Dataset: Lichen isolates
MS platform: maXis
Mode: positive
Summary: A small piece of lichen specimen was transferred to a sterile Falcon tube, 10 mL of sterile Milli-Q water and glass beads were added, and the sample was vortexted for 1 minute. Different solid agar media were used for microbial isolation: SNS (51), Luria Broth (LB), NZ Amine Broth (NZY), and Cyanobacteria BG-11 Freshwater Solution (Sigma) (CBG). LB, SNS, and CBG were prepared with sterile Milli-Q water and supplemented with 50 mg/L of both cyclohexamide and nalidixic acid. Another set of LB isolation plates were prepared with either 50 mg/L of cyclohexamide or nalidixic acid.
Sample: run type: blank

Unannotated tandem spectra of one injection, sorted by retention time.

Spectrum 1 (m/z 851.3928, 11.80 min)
LARGE (25-100%): m/z 437.1907
SMALL (0-25%): m/z 833.6970 / 807.9987 / 806.5779 / 804.7757 / 777.7686 / 592.8650 / 561.7690 / 510.7206 / 498.1374 / 440.8433 / 439.2116 / 438.1980 / 437.2698 / 437.1218 / 395.9053 / 370.7586 / 358.2498 / 309.3518 / 300.6897 / 253.9541 / 160.2092

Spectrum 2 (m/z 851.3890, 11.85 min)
LARGE (25-100%): m/z 438.1954 / 437.1906
SMALL (0-25%): m/z 807.9885 / 805.8645 / 760.3425 / 735.9760 / 696.4515 / 675.9882 / 560.7496 / 439.1983 / 437.3195 / 435.2214 / 434.4121 / 377.8277 / 348.8151 / 311.1989 / 277.2109 / 252.1521 / 97.8892

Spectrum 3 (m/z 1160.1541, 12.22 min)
LARGE (25-100%): m/z 239.1603
SMALL (0-25%): m/z 1083.9460 / 944.9816 / 943.9990 / 918.2523 / 912.6699 / 819.8428 / 810.5630 / 730.4591 / 432.1678 / 257.1551 / 240.1665 / 239.1968 / 232.1311 / 208.9080 / 173.0819 / 142.0429 / 79.8745

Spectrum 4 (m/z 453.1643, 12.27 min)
LARGE (25-100%): m/z 450.3998 / 450.2267 / 431.0138 / 418.1815 / 415.1953 / 412.0663 / 411.2168 / 410.1171 / 407.0636 / 404.1895 / 383.4164 / 363.3763 / 331.9912 / 330.8317 / 255.9753 / 249.0773 / 239.1602 / 183.7816 / 125.0182

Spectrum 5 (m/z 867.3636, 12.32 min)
LARGE (25-100%): m/z 454.1727 / 453.1680
SMALL (0-25%): m/z 456.1608 / 455.1661 / 422.3023 / 340.7481

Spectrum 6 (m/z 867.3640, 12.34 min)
LARGE (25-100%): m/z 453.1665
SMALL (0-25%): m/z 457.1660 / 456.1723 / 455.1670 / 454.1705

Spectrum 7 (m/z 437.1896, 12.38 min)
LARGE (25-100%): m/z 437.1910
SMALL (0-25%): m/z 435.2013 / 421.7744 / 413.1938 / 406.2162 / 377.1628 / 371.9856 / 366.6804 / 361.2884 / 358.3474 / 354.1999 / 333.9993 / 320.3842 / 317.6788 / 303.1378 / 291.1306 / 231.7426 / 220.1712 / 217.1046 / 195.8312 / 182.0559 / 158.1624

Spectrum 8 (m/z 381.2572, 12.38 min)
LARGE (25-100%): m/z 381.2614
SMALL (0-25%): m/z 362.6630 / 353.8741 / 343.8889 / 336.8133 / 335.8609 / 325.1614 / 312.1513 / 255.0397 / 214.0043 / 202.9073 / 192.1858 / 173.1156 / 173.0789 / 172.0801 / 171.0623 / 64.9107

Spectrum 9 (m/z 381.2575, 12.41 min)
LARGE (25-100%): m/z 381.2614
SMALL (0-25%): m/z 363.3159 / 363.1528 / 362.1901 / 357.0005 / 352.7562 / 351.6505 / 349.1729 / 328.8115 / 318.3645 / 275.0519 / 235.1673 / 222.9624 / 213.0536 / 198.2091 / 193.8314 / 173.0807 / 171.0640 / 170.9960 / 164.8808 / 105.9063

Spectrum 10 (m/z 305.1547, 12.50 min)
LARGE (25-100%): m/z 305.1575
SMALL (0-25%): m/z 303.1898 / 301.1761 / 286.9684 / 283.8682 / 283.0037 / 261.8967 / 249.1416 / 247.0739 / 245.8833 / 239.1535 / 239.0529 / 222.9054 / 213.1548 / 202.8761 / 199.8569 / 192.1140 / 177.0871 / 162.2130 / 135.0825 / 99.9738 / 90.9758

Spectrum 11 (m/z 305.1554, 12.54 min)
LARGE (25-100%): m/z 305.1576
SMALL (0-25%): m/z 303.1969 / 287.1979 / 280.8651 / 265.9548 / 265.2088 / 263.9145 / 262.8576 / 261.8905 / 261.8421 / 239.8815 / 239.1613 / 234.1151 / 219.8672 / 214.0451 / 212.1479 / 209.8639 / 208.1748 / 185.9111 / 172.8539 / 171.8740 / 142.0546

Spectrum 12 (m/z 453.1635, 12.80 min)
LARGE (25-100%): m/z 453.1677
SMALL (0-25%): m/z 451.3295 / 438.1126 / 434.0976 / 431.7412 / 420.1781 / 395.7271 / 385.8516 / 382.9639 / 380.4247 / 365.3404 / 357.0415 / 340.8326 / 331.3495 / 314.8722 / 285.0367 / 226.9443 / 201.1253 / 200.1498 / 175.9450

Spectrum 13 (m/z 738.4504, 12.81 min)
LARGE (25-100%): m/z 438.1970 / 437.1933
SMALL (0-25%): m/z 661.3110 / 636.6851 / 465.9019 / 440.2065 / 439.2019 / 438.7086 / 437.1375 / 433.9980 / 423.7063 / 375.7111 / 336.9342 / 326.3651 / 324.2448 / 321.2329 / 303.1327 / 297.2826 / 294.9331 / 260.1381 / 253.8399 / 158.0199

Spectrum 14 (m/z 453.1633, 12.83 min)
LARGE (25-100%): m/z 453.1655
SMALL (0-25%): m/z 450.3284 / 446.1651 / 420.3458 / 413.2634 / 410.1417 / 407.9720 / 398.2775 / 358.7890 / 335.1249 / 308.2853 / 266.1695 / 257.0338 / 255.3232 / 231.2828 / 167.8897 / 125.1117 / 89.8689

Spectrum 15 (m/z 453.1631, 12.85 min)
LARGE (25-100%): m/z 453.1670
SMALL (0-25%): m/z 435.3843 / 435.3137 / 420.2599 / 415.0234 / 413.2025 / 409.0740 / 405.8239 / 390.0858 / 385.1797 / 385.0586 / 349.8351 / 342.2342 / 340.2415 / 337.1682 / 285.0637 / 221.1294 / 186.0741 / 168.1708 / 118.8972

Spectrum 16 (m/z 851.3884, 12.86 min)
LARGE (25-100%): m/z 438.1948 / 437.1922
SMALL (0-25%): m/z 808.0058 / 704.8454 / 579.8431 / 528.8116 / 440.1942 / 439.1999 / 438.5255 / 437.3626 / 437.2898 / 434.9857 / 418.7964 / 417.6893 / 391.4746 / 369.9047 / 350.3304 / 349.3513 / 303.1418 / 252.3044 / 231.1434 / 226.9433

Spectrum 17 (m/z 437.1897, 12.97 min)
LARGE (25-100%): m/z 437.1914
SMALL (0-25%): m/z 435.2788 / 422.3686 / 422.2900 / 421.3576 / 392.1796 / 383.3223 / 355.8315 / 354.7735 / 339.3387 / 338.1006 / 337.1388 / 337.1079 / 305.0505 / 298.9217 / 279.8554 / 221.1086 / 197.0868 / 187.0908 / 185.8894 / 183.9164 / 158.9872

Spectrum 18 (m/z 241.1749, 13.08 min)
LARGE (25-100%): m/z 241.1773
SMALL (0-25%): m/z 239.1634 / 228.9818 / 223.2119 / 223.1643 / 221.1530 / 213.1231 / 209.1380 / 209.1035 / 189.1245 / 183.1022 / 181.1495 / 150.8842 / 135.1474 / 105.0905 / 99.8645 / 48.9129

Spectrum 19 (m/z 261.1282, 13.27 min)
LARGE (25-100%): m/z 261.1300
SMALL (0-25%): m/z 259.1592 / 258.1486 / 246.8491 / 243.2070 / 241.0793 / 231.1222 / 220.8986 / 201.1988 / 201.1226 / 189.9850 / 186.9630 / 184.0245 / 175.0802 / 116.9628 / 110.0988

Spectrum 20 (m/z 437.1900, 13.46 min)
LARGE (25-100%): m/z 437.1963
SMALL (0-25%): m/z 434.9770 / 434.2995 / 434.2467 / 422.3512 / 421.3578 / 419.3746 / 397.1893 / 385.3004 / 384.3243 / 383.3112 / 377.1939 / 367.9890 / 349.2915 / 339.3418 / 337.2191 / 323.9281 / 303.1277 / 275.8807 / 235.1151 / 224.2478 / 97.0453

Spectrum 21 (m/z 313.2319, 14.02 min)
LARGE (25-100%): m/z 313.2350
SMALL (0-25%): m/z 311.2563 / 311.1991 / 278.8206 / 272.9494 / 270.2728 / 257.1546 / 189.9349 / 179.1751 / 176.9415 / 171.9940 / 171.0061 / 165.9530 / 161.0692 / 151.0748

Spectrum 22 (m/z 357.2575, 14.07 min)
LARGE (25-100%): m/z 357.2615
SMALL (0-25%): m/z 327.3830 / 318.9606 / 315.1459 / 312.8338 / 302.8918 / 301.1657 / 286.1968 / 219.0002 / 184.8865 / 165.1259 / 141.0740 / 122.1373

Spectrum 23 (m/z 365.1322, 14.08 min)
LARGE (25-100%): m/z 365.1358
SMALL (0-25%): m/z 363.2885 / 331.2627 / 325.1720 / 301.8678 / 287.1977 / 269.2034 / 251.0598 / 236.1322 / 226.9500 / 187.0552 / 158.9619

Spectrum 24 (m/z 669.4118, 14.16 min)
LARGE (25-100%): m/z 669.4195
SMALL (0-25%): m/z 667.4975 / 651.6426 / 630.4032 / 582.8279 / 581.7185 / 565.4169 / 527.1697 / 448.8342 / 419.2323 / 419.0001 / 365.1009 / 330.8934 / 287.0970 / 249.1120 / 165.0852 / 158.9697

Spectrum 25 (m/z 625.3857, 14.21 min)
LARGE (25-100%): m/z 625.3908
SMALL (0-25%): m/z 622.1454 / 606.2137 / 562.9732 / 559.0886 / 553.5908 / 547.7485 / 510.7707 / 496.9615 / 476.5395 / 455.3049 / 340.3592 / 313.2747 / 235.1643 / 235.0941 / 233.1785 / 231.0921 / 200.9449 / 181.0881 / 174.0521 / 142.0595 / 124.0831

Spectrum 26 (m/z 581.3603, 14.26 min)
LARGE (25-100%): m/z 581.3671
SMALL (0-25%): m/z 579.3878 / 577.8223 / 572.4905 / 556.4042 / 555.1044 / 553.8016 / 543.4291 / 516.3767 / 505.3419 / 464.7901 / 422.2288 / 403.7694 / 375.0017 / 369.2273 / 331.8426 / 301.1420 / 299.1559 / 286.8980 / 255.1163 / 182.8976 / 113.0208

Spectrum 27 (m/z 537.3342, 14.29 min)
LARGE (25-100%): m/z 537.3416
SMALL (0-25%): m/z 519.4629 / 487.0322 / 479.2974 / 478.7616 / 466.8088 / 450.9321 / 425.2071 / 423.7104 / 391.7422 / 384.1528 / 374.9091 / 349.0275 / 331.1757 / 330.8606 / 287.1475 / 221.0819 / 215.1006 / 183.1103 / 175.1354 / 144.0686 / 127.0335

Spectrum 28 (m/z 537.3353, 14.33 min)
LARGE (25-100%): m/z 537.3387
SMALL (0-25%): m/z 535.3395 / 522.2682 / 518.0286 / 488.8126 / 471.9443 / 468.7760 / 444.9000 / 374.7279 / 287.1406 / 285.8672 / 280.8884 / 270.1127 / 260.8062 / 217.0754 / 215.0772 / 210.1956 / 190.0205 / 185.8921 / 185.0951 / 127.0222 / 119.8627

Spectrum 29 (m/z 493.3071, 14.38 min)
LARGE (25-100%): m/z 493.3122
SMALL (0-25%): m/z 491.3247 / 491.1483 / 474.3910 / 454.9693 / 450.6578 / 437.1679 / 400.0827 / 392.8266 / 381.1815 / 345.9262 / 328.9052 / 283.8855 / 279.1469 / 184.8950 / 169.0832 / 155.0706

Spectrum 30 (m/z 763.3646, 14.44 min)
LARGE (25-100%): m/z 422.2379 / 421.2297 / 419.1780
SMALL (0-25%): m/z 700.0397 / 579.0478 / 578.8466 / 469.9104 / 421.1775 / 420.3007 / 420.1947 / 416.4373 / 375.8425 / 365.8810 / 365.1431 / 365.1143 / 361.2435 / 353.2122 / 351.1578 / 346.7187 / 321.1375 / 264.2570 / 216.9789

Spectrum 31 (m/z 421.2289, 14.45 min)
LARGE (25-100%): m/z 421.2338
SMALL (0-25%): m/z 419.2870 / 419.1807 / 418.7638 / 412.4543 / 407.1801 / 375.3102 / 351.1616 / 329.3167 / 321.1335 / 320.7089 / 313.7150 / 285.1040 / 249.9549 / 242.2365 / 222.0567 / 221.9559 / 221.0539 / 199.0869 / 149.0246 / 146.9824 / 133.0983

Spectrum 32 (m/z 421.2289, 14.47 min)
LARGE (25-100%): m/z 421.2319 / 419.1791
SMALL (0-25%): m/z 413.0080 / 391.1830 / 391.0846 / 364.9182 / 321.1443 / 301.1159 / 296.0347 / 270.0604 / 260.0706 / 249.1904 / 226.7465 / 221.0566 / 216.9083 / 209.0228 / 173.0817 / 159.0022 / 149.0228 / 134.8491 / 121.0970 / 120.9678

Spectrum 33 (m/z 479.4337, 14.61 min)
LARGE (25-100%): m/z 479.4398 / 462.4321 / 461.4284
SMALL (0-25%): m/z 463.4420 / 460.4200 / 431.9280 / 431.8040 / 425.3802 / 423.3909 / 422.3576 / 421.3560 / 381.3654 / 358.0582 / 339.8234 / 322.3275 / 321.3322 / 317.1548 / 274.0989 / 267.0666 / 226.1389 / 225.1505 / 126.1022

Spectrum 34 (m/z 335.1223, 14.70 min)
LARGE (25-100%): m/z 335.1255
SMALL (0-25%): m/z 333.3813 / 333.2413 / 333.1488 / 332.2649 / 330.7397 / 310.8657 / 301.8986 / 295.2509 / 295.2151 / 294.2442 / 292.0517 / 274.1840 / 243.8528 / 235.1364 / 93.0800

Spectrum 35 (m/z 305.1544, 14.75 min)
LARGE (25-100%): m/z 305.1571
SMALL (0-25%): m/z 303.2844 / 303.2163 / 303.1873 / 302.2835 / 301.9583 / 301.1327 / 280.8758 / 275.8946 / 266.1471 / 253.8817 / 252.8837 / 236.8401 / 215.2062 / 213.1004 / 203.1547 / 184.1221 / 178.2125 / 167.0327 / 163.9215 / 149.0196

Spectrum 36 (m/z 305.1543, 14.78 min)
LARGE (25-100%): m/z 305.1574
SMALL (0-25%): m/z 303.2247 / 303.1476 / 301.2213 / 299.7826 / 295.9251 / 294.2669 / 283.3154 / 283.2216 / 263.1837 / 257.9182 / 247.8694 / 239.1639 / 232.8895 / 227.8868 / 204.9795 / 182.8976 / 161.1224 / 158.9721 / 149.0252 / 137.9733 / 112.9679

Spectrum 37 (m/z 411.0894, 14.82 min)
LARGE (25-100%): m/z 411.0919
SMALL (0-25%): m/z 387.1508 / 377.2212 / 363.7635 / 336.0653 / 319.1105 / 315.1514 / 309.1874 / 306.0526 / 285.2216 / 282.9974 / 275.7552 / 272.2466 / 268.1603 / 257.9055 / 253.1491 / 237.7287 / 233.9600 / 217.1577 / 209.8035 / 184.8895 / 113.0272

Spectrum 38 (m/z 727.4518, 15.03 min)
LARGE (25-100%): m/z 727.4567
SMALL (0-25%): m/z 725.1374 / 725.0142 / 714.1759 / 713.7185 / 699.0920 / 689.4008 / 666.3675 / 641.3492 / 625.6746 / 592.8116 / 458.1800 / 444.8121 / 443.3483 / 365.1313 / 362.9326 / 335.0299 / 329.2039 / 269.8741 / 226.9438 / 224.0334 / 220.9636

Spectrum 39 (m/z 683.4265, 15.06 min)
LARGE (25-100%): m/z 683.4308
SMALL (0-25%): m/z 679.4499 / 598.3353 / 597.3252 / 549.7023 / 480.2617 / 460.3047 / 406.2655 / 406.1371 / 405.9005 / 362.9217 / 356.6849 / 335.6537 / 284.2228 / 250.1721 / 240.9097 / 230.9773 / 226.9514 / 195.1472 / 158.9598 / 133.9817 / 133.0824

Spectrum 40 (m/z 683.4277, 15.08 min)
LARGE (25-100%): m/z 683.4347
SMALL (0-25%): m/z 681.4874 / 670.0582 / 659.4921 / 631.6948 / 627.5646 / 597.3085 / 573.2066 / 561.8130 / 547.4839 / 538.5004 / 531.9298 / 498.4054 / 430.8290 / 417.1210 / 345.1056 / 288.2083 / 283.2293 / 259.1094 / 229.1150 / 226.9513 / 171.0562

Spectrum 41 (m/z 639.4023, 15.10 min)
LARGE (25-100%): m/z 639.4067
SMALL (0-25%): m/z 637.4163 / 636.4276 / 554.3084 / 553.3061 / 529.2701 / 483.8714 / 444.7036 / 439.9108 / 422.1926 / 419.2044 / 387.2219 / 349.4299 / 349.1732 / 333.9311 / 294.2231 / 287.1547 / 235.1369 / 199.0957 / 184.8925 / 155.1114 / 124.8960

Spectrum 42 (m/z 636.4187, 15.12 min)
LARGE (25-100%): m/z 636.4244 / 634.6138 / 634.4497 / 621.4113 / 617.4485 / 588.6912 / 553.3047 / 526.9512 / 478.7495 / 438.2260 / 434.0984 / 405.2873 / 396.2035 / 306.1889 / 302.1528 / 271.1479 / 247.2123 / 226.9528 / 183.0945 / 147.1116 / 122.9286 / 96.0628

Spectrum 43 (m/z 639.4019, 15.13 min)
LARGE (25-100%): m/z 639.4069
SMALL (0-25%): m/z 637.4319 / 637.1178 / 636.4224 / 574.9891 / 569.1718 / 568.1609 / 553.2925 / 540.2838 / 528.4916 / 513.7032 / 505.2305 / 496.1941 / 449.2774 / 375.1909 / 364.0257 / 358.6609 / 347.2083 / 287.1478 / 215.1184 / 184.1030 / 93.0110

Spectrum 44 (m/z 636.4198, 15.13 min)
LARGE (25-100%): m/z 636.4228 / 634.4539 / 633.4318 / 631.8036 / 601.6013 / 554.2990 / 521.7824 / 502.7239 / 460.3685 / 416.1655 / 405.4593 / 396.2203 / 391.1835 / 382.2013 / 363.7410 / 347.1712 / 343.1187 / 283.0244 / 281.6866 / 228.1275 / 208.9138 / 158.9665

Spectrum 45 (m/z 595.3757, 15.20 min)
LARGE (25-100%): m/z 595.3810
SMALL (0-25%): m/z 593.4627 / 593.0552 / 592.8726 / 592.4638 / 583.7566 / 575.4615 / 513.1850 / 510.2792 / 509.2784 / 452.3754 / 431.3576 / 381.0352 / 352.2518 / 337.1395 / 334.2449 / 301.1391 / 300.0659 / 232.0828 / 214.1155 / 200.1014 / 191.1145

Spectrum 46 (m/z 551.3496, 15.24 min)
LARGE (25-100%): m/z 551.3546
SMALL (0-25%): m/z 549.0517 / 537.9988 / 536.9807 / 527.9800 / 514.5959 / 511.9400 / 481.2776 / 466.2439 / 465.2525 / 434.8898 / 373.0845 / 303.1415 / 287.1361 / 243.1292 / 217.0549 / 215.0814 / 199.0984 / 188.0639 / 173.0397 / 155.0764 / 68.9414

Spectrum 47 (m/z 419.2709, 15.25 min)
LARGE (25-100%): m/z 395.4340 / 392.3332 / 374.8049 / 331.1755 / 311.2133 / 293.1241 / 256.3128 / 205.0137 / 201.1167 / 200.1047

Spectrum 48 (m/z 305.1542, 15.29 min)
LARGE (25-100%): m/z 305.1570
SMALL (0-25%): m/z 303.2067 / 303.1795 / 285.8873 / 280.9584 / 274.2038 / 261.9130 / 239.1607 / 238.2259 / 231.1280 / 186.0983 / 149.0242 / 141.1569 / 105.0640 / 102.9227

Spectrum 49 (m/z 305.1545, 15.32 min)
LARGE (25-100%): m/z 305.1574
SMALL (0-25%): m/z 303.1346 / 299.2659 / 266.7247 / 238.9115 / 222.0536 / 221.2180 / 152.9842 / 150.0297 / 149.0249 / 125.1294

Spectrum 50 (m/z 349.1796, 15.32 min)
LARGE (25-100%): m/z 349.1811
SMALL (0-25%): m/z 328.9518 / 315.2396 / 307.1502 / 304.0779 / 302.3312 / 279.9086 / 273.9238 / 252.1461 / 228.2054 / 162.1700

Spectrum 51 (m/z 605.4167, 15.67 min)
LARGE (25-100%): m/z 605.4222
SMALL (0-25%): m/z 603.4764 / 602.4141 / 597.6436 / 586.4481 / 585.7291 / 570.3593 / 564.0501 / 545.3705 / 533.7847 / 514.7726 / 401.9348 / 388.1776 / 377.1711 / 363.1451 / 333.2473 / 325.2588 / 322.9727 / 297.2484 / 197.9737 / 184.8869

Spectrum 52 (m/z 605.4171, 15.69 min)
LARGE (25-100%): m/z 605.4227
SMALL (0-25%): m/z 603.4897 / 603.3694 / 588.5599 / 570.3306 / 493.2013 / 469.9276 / 468.7979 / 465.3610 / 461.4364 / 430.9065 / 364.9450 / 353.1112 / 337.8556 / 328.2377 / 309.2154 / 282.9539 / 252.8706 / 246.1241 / 226.9567 / 184.8895 / 123.9368

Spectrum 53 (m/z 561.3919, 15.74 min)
LARGE (25-100%): m/z 561.3956
SMALL (0-25%): m/z 559.3900 / 558.3878 / 558.1432 / 553.3621 / 552.2950 / 526.6220 / 492.1635 / 484.8130 / 457.4480 / 455.2498 / 373.9315 / 371.4033 / 304.7729

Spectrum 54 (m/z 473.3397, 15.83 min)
LARGE (25-100%): m/z 473.3437
SMALL (0-25%): m/z 471.3740 / 471.2728 / 471.1147 / 447.1616 / 440.1439 / 422.2737 / 380.3161 / 356.7633 / 321.1474 / 268.1505 / 259.7627 / 254.1476 / 210.0861 / 165.0852 / 131.0921

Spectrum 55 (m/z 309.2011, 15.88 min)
LARGE (25-100%): m/z 309.2029
SMALL (0-25%): m/z 307.1552 / 306.1666 / 293.2467 / 288.0620 / 276.8103 / 271.2619 / 264.9171 / 242.2579 / 221.1492 / 195.9956 / 164.9776 / 160.9657 / 134.9993 / 130.8437 / 109.0985 / 95.8929 / 95.0838

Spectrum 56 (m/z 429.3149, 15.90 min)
LARGE (25-100%): m/z 429.3161
SMALL (0-25%): m/z 427.2751 / 417.1683 / 394.1447 / 371.1916 / 371.1647 / 341.9945 / 341.4205 / 340.3549 / 324.9641 / 301.1315 / 300.3203 / 283.0976 / 281.1819 / 269.1517 / 261.0729 / 226.9547 / 176.9204 / 175.1195 / 172.0932 / 143.9491 / 102.9247

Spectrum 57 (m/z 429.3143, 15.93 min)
LARGE (25-100%): m/z 429.3167
SMALL (0-25%): m/z 426.9573 / 426.4804 / 426.3406 / 426.2173 / 415.0452 / 402.4945 / 387.4327 / 363.9342 / 363.0045 / 357.0415 / 325.3340 / 283.1045 / 261.0538 / 247.0992 / 226.9548 / 215.8398 / 177.1429 / 158.9646 / 147.9841 / 133.0937 / 129.1261

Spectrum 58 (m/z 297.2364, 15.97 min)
LARGE (25-100%): m/z 297.2387
SMALL (0-25%): m/z 295.6755 / 295.2308 / 295.1623 / 290.2386 / 289.3340 / 282.2346 / 257.9088 / 257.2519 / 257.1617 / 256.9221 / 255.1387 / 251.2370 / 227.1095 / 226.9538 / 225.0625 / 212.1510 / 201.1932 / 187.0120 / 161.1276 / 158.9662 / 154.1609

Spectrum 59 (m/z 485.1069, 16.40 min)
LARGE (25-100%): m/z 485.1110
SMALL (0-25%): m/z 483.3064 / 482.6722 / 482.2800 / 480.9334 / 476.3917 / 465.4171 / 452.4554 / 450.7678 / 445.3835 / 419.2122 / 384.2546 / 336.3028 / 304.2067 / 277.7189 / 274.3262 / 272.0071 / 266.0981

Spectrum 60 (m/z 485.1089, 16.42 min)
LARGE (25-100%): m/z 485.1119
SMALL (0-25%): m/z 483.3109 / 477.7524 / 475.9575 / 467.7043 / 440.2237 / 384.7738 / 384.1182 / 378.0648 / 377.8790 / 366.2506 / 362.0841 / 360.7030 / 323.8355 / 318.3823 / 301.0732 / 282.9006 / 243.9590 / 238.2724 / 209.1411 / 187.9059 / 173.0793
